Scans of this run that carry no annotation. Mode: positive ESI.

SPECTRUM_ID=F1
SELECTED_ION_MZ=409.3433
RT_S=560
m/z (Th)  RA
409.345  100
407.372  32
407.347  9
395.382  10
349.127  7
313.242  11
265.188  11
256.200  5
252.184  12
247.095  10
244.181  7
239.117  10
223.209  8
219.211  9
211.099  6
201.171  5
173.103  8
163.150  10
157.111  8
98.982  11

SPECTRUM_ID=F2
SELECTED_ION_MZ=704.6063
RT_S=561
m/z (Th)  RA
704.601  81
702.498  4
701.462  3
687.496  3
421.317  3
412.367  3
408.273  3
408.118  3
366.111  4
365.142  19
365.094  6
347.101  3
337.114  3
331.182  3
313.308  5
312.295  12
311.292  60
308.187  3
284.269  21
283.261  80
282.220  4
256.231  14
255.232  81
255.195  11
251.134  3
243.145  3
233.126  3
229.205  6
228.207  11
227.200  100
177.089  3
171.116  3
123.106  3
93.067  3
91.059  5
89.061  4

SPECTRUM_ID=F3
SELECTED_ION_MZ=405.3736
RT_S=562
m/z (Th)  RA
405.373  100
338.286  14
337.100  20
321.279  9
308.265  10
284.126  12
262.114  4
255.224  13
241.192  8
227.187  12
195.147  11
185.105  12
168.105  11
138.077  8
95.084  13

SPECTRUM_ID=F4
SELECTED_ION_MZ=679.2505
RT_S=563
m/z (Th)  RA
677.532  34
676.590  8
676.526  10
676.459  10
624.417  8
511.436  7
478.386  7
458.337  8
441.344  8
411.362  8
411.216  13
409.286  8
397.264  9
386.338  8
367.135  14
367.081  8
366.133  46
365.144  100
363.380  10
362.191  8
338.046  11
337.102  70
337.051  14
311.292  9
308.269  10
307.236  9
307.194  8
291.220  10
271.198  10
267.245  10
263.209  10
233.173  7
195.132  16
170.096  14
148.096  10
97.065  12

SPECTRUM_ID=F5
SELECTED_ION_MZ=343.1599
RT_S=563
m/z (Th)  RA
341.255  12
341.189  3
314.350  8
273.105  17
267.125  16
239.148  13
164.082  15
163.075  100
146.922  14
129.050  16
105.036  29

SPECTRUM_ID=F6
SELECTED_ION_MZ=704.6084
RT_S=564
m/z (Th)  RA
702.531  4
701.554  9
425.317  5
411.344  4
380.257  6
377.295  4
365.140  15
312.298  13
311.295  77
311.248  14
290.193  6
284.249  5
283.262  67
283.182  5
256.238  10
255.231  40
255.213  25
240.238  6
239.241  5
239.151  5
239.123  6
233.076  5
229.206  6
228.207  8
228.159  6
227.200  100
227.167  6
205.129  6
199.167  6
183.173  5
177.150  4
163.037  7
161.131  6
137.095  5
117.081  4
89.055  6

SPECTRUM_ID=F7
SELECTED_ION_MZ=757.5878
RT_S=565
m/z (Th)  RA
755.624  30
755.566  31
754.567  100
753.641  16
753.551  38
683.566  19
629.521  16
626.341  17
501.347  22
499.282  17
445.200  28
437.229  16
415.349  19
415.282  19
377.247  24
367.266  18
339.188  17
327.215  22
323.264  22
309.265  24
307.179  17
296.215  17
274.128  18
262.253  16
255.236  37
250.246  25
239.092  16
234.233  18
229.201  37
227.194  20
225.162  17
175.130  26
159.145  17
156.097  16
118.095  18
117.091  19

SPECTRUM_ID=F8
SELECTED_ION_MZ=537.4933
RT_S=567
m/z (Th)  RA
537.490  100
535.427  9
534.555  5
519.506  26
519.333  8
518.476  27
518.424  13
500.500  22
500.467  9
499.495  18
324.056  18
318.799  16
299.320  15
282.280  17
281.294  27
274.820  13
274.771  15
271.162  17
267.847  5
263.260  14
263.228  11
262.254  43
255.168  17
252.202  20
251.249  11
245.214  17
221.229  21
221.208  17
203.094  12
157.095  18
123.112  10
121.095  17
121.085  15
115.057  18

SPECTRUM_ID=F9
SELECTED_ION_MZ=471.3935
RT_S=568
m/z (Th)  RA
424.207  8
419.239  6
375.394  7
359.216  9
311.268  6
299.250  7
248.167  13
247.153  22
247.130  27
233.075  11
229.180  10
202.161  7
185.090  8
183.136  14
163.079  11
143.103  4
135.028  100
135.005  11
114.135  10
113.134  55
89.026  34

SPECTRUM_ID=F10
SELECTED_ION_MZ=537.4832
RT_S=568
m/z (Th)  RA
537.482  100
534.464  16
520.017  8
519.440  8
518.758  6
518.475  33
518.368  18
489.820  26
481.487  19
423.255  16
396.308  31
377.286  19
325.190  18
317.250  15
311.286  16
282.276  17
266.251  21
264.276  26
264.249  27
262.254  22
237.158  30
235.113  6
227.170  15
223.174  36
167.107  21
109.053  17

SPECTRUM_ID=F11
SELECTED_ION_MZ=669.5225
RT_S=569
m/z (Th)  RA
669.523  100
667.535  30
667.397  6
666.537  55
666.441  4
666.254  3
665.514  6
653.581  4
652.572  5
550.405  3
482.258  3
470.377  4
439.269  3
429.215  3
365.130  6
360.011  4
343.206  3
338.212  3
337.103  3
321.202  3
296.196  3
295.196  4
283.254  4
277.209  3
254.239  3
233.227  4
233.150  8
228.203  5
227.203  3
227.181  3
197.118  4
194.071  5
177.097  4
171.089  3
143.142  4
109.102  4

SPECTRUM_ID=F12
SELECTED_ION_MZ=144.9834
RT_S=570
m/z (Th)  RA
144.985  69
121.959  100
121.936  14

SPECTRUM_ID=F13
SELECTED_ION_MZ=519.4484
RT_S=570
m/z (Th)  RA
519.449  45
517.419  10
516.365  5
503.482  3
501.463  5
479.766  2
408.334  2
381.085  3
380.303  12
380.266  5
379.298  50
379.235  7
379.176  5
321.249  5
315.215  4
295.221  5
280.225  3
262.257  10
239.303  1
239.138  29
239.092  4
227.206  5
217.153  4
204.064  4
194.145  5
193.123  6
169.088  7
116.990  4
98.985  100
80.972  4

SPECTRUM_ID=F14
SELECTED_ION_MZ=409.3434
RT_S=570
m/z (Th)  RA
407.288  79
407.240  28
394.407  29
393.288  59
391.271  51
368.273  43
348.292  55
333.248  55
280.217  46
270.201  51
255.179  52
241.067  45
239.247  80
228.149  55
217.194  50
207.157  43
194.111  22
168.064  59
167.178  71
163.151  60
159.129  72
125.136  99
123.115  59
101.098  48
97.103  100
95.872  17

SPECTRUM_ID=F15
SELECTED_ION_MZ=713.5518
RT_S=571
m/z (Th)  RA
711.562  100
711.519  42
710.573  99
709.568  56
695.375  21
694.676  22
647.512  27
539.365  21
513.378  20
483.657  24
454.253  20
429.302  24
423.382  19
403.256  24
393.291  23
345.215  20
309.293  42
309.263  35
307.238  26
296.256  35
296.236  35
295.263  20
295.219  27
287.162  20
282.278  27
273.195  26
267.111  27
257.225  21
239.136  39
236.153  30
233.170  28
228.202  25
228.151  25
227.198  41
192.103  32
166.102  35

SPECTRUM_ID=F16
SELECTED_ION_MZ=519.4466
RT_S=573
m/z (Th)  RA
519.444  37
517.456  3
503.431  2
448.271  3
423.260  3
407.328  2
402.089  1
390.333  1
383.757  2
380.291  4
380.254  3
379.382  4
379.294  21
379.245  10
379.197  4
351.269  3
268.189  4
262.226  1
257.157  8
251.255  4
240.138  3
240.093  4
239.145  34
239.087  3
238.173  3
227.203  3
209.147  5
204.027  5
173.137  3
171.134  3
116.993  10
101.068  3
98.984  100
98.947  5

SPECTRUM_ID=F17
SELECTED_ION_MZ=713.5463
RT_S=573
m/z (Th)  RA
713.556  100
711.601  7
711.569  9
711.530  7
710.598  7
710.563  7
709.535  3
709.463  4
693.456  3
614.455  3
595.424  3
578.214  4
515.354  4
513.367  3
485.343  4
475.332  3
453.280  3
429.270  5
401.213  4
367.358  3
339.252  3
337.119  3
330.215  4
300.288  3
277.178  4
264.269  4
252.262  4
251.127  3
247.182  5
233.138  3
228.209  4
228.189  3
227.199  7
189.173  4
180.182  3
177.117  3

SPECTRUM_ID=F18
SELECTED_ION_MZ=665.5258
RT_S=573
m/z (Th)  RA
665.534  100
663.548  1
663.450  2
663.406  1
662.553  1
607.408  1
607.375  1
551.314  1
493.412  1
427.380  1
426.423  1
426.375  1
411.367  1
409.308  1
409.270  1
384.238  1
365.135  2
340.286  1
334.237  1
327.083  1
311.276  1
298.266  1
294.231  1
283.279  1
246.173  1
228.193  2
227.201  16
227.149  1
213.144  1
195.151  1
195.086  1
165.086  1
113.102  1
104.071  1
97.096  1
93.067  2

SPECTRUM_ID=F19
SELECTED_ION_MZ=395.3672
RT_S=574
m/z (Th)  RA
393.357  34
393.307  89
393.200  66
338.096  36
337.101  98
334.242  21
314.181  72
283.235  59
279.101  42
269.232  40
255.190  96
253.192  33
242.193  92
238.047  35
229.176  41
229.149  87
217.185  45
199.142  85
185.124  60
175.124  68
161.134  40
158.109  35
153.166  26
149.064  54
147.102  61
145.106  46
145.095  31
135.119  29
135.058  40
133.103  87
126.087  80
95.064  100
81.069  56

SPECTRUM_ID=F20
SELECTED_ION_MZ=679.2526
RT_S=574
m/z (Th)  RA
677.608  7
677.534  18
677.478  8
569.319  7
548.133  10
439.201  8
395.076  8
385.213  10
380.287  9
367.087  8
366.169  7
366.134  23
366.111  25
365.138  100
365.058  6
365.029  10
361.183  8
355.247  6
349.194  7
338.097  11
338.058  8
337.106  74
335.103  7
311.280  8
310.235  8
299.268  9
280.242  7
269.098  6
245.241  7
243.104  14
239.167  8
215.084  8
199.144  8
191.114  6
175.108  8
124.079  8

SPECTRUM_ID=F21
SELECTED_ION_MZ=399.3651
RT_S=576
m/z (Th)  RA
399.363  100
397.391  8
397.351  22
397.306  5
381.360  4
337.097  4
304.317  4
303.306  10
265.222  5
221.218  7
187.160  2
185.127  11
175.144  10
163.144  15
112.114  7
109.070  13
105.042  6
97.100  8
97.067  9
97.038  8

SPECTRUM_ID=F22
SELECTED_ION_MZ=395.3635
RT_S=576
m/z (Th)  RA
395.365  100
393.342  6
393.122  5
338.103  18
338.064  10
337.092  17
337.064  16
315.299  16
315.265  4
296.232  19
290.279  14
283.245  11
255.213  22
249.142  15
199.134  13
191.152  22
187.138  22
183.123  12
177.158  13
175.153  16
175.132  13
173.133  19
162.109  17
161.121  17
143.048  15
133.100  19
133.083  13
131.081  23
109.101  17
95.083  22

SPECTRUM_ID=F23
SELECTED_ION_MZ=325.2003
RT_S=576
m/z (Th)  RA
325.202  100
269.130  19
205.114  16
137.000  8

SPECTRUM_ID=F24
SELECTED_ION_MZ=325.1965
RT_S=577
m/z (Th)  RA
325.196  100
323.178  12
270.130  11
268.091  10
253.090  12
174.052  14
156.992  11
145.093  11

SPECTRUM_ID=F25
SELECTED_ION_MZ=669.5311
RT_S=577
m/z (Th)  RA
669.522  100
667.537  10
667.450  7
667.360  3
667.176  4
666.528  20
666.390  3
665.495  3
615.517  2
602.486  2
583.879  2
570.518  4
533.374  4
496.280  3
470.369  4
451.366  5
414.375  5
409.377  4
399.212  2
389.264  3
386.389  5
386.231  4
373.222  2
366.126  6
365.124  5
361.013  3
325.228  3
324.150  3
314.266  3
310.274  6
255.236  3
252.247  4
246.069  2
228.195  4
195.215  3
127.115  3

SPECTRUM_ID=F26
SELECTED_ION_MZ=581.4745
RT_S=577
m/z (Th)  RA
581.469  100
563.513  14
562.518  24
562.425  5
545.514  4
541.437  3
520.391  4
519.454  15
469.806  4
449.173  4
439.340  4
411.361  7
395.373  4
337.110  6
327.198  4
309.234  5
301.247  5
299.242  3
282.275  5
280.263  6
263.263  6
263.198  3
262.986  4
262.253  20
256.240  5
255.229  5
251.259  5
250.237  4
245.213  5
229.204  5
184.178  5
181.162  5
176.140  4
161.132  7
109.079  4
98.980  4

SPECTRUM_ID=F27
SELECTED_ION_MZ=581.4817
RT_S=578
m/z (Th)  RA
581.476  100
579.335  3
578.706  2
578.403  4
564.537  5
563.541  3
563.491  3
562.519  17
545.391  2
544.488  3
544.460  2
542.435  3
537.268  3
532.507  7
423.365  2
411.366  3
411.273  3
399.302  4
365.138  3
303.221  3
300.167  3
284.269  4
280.258  2
264.237  3
263.237  4
263.212  4
262.252  11
262.156  3
254.253  3
250.239  5
233.233  3
227.128  2
189.103  4
185.109  2
166.078  5
163.073  3

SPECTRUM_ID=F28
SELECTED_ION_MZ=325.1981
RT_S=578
m/z (Th)  RA
325.198  100
323.282  13
279.904  7
144.112  7
98.984  12

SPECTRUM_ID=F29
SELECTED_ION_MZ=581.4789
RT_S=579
m/z (Th)  RA
581.477  100
579.479  2
578.543  3
578.405  2
572.910  2
565.554  2
564.525  2
564.490  3
563.522  5
562.512  5
562.442  2
545.506  2
532.460  2
511.922  2
455.357  3
411.400  2
385.961  3
381.214  2
367.328  2
339.283  3
335.289  2
316.286  3
307.233  2
300.290  4
299.258  2
282.268  2
263.257  3
262.250  8
262.207  4
251.088  3
234.225  4
231.117  2
201.159  4
198.045  2
119.082  3
107.081  5

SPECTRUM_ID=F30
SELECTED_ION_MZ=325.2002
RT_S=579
m/z (Th)  RA
323.162  72
289.154  59
256.269  44
243.169  100
226.067  51

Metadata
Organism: Homo sapiens
Acquired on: maXis
Extract: 80% methanol
Treatment: decomposition of donor body outdoors
Clinical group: deceased
Method: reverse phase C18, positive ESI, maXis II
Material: skin swab
Project: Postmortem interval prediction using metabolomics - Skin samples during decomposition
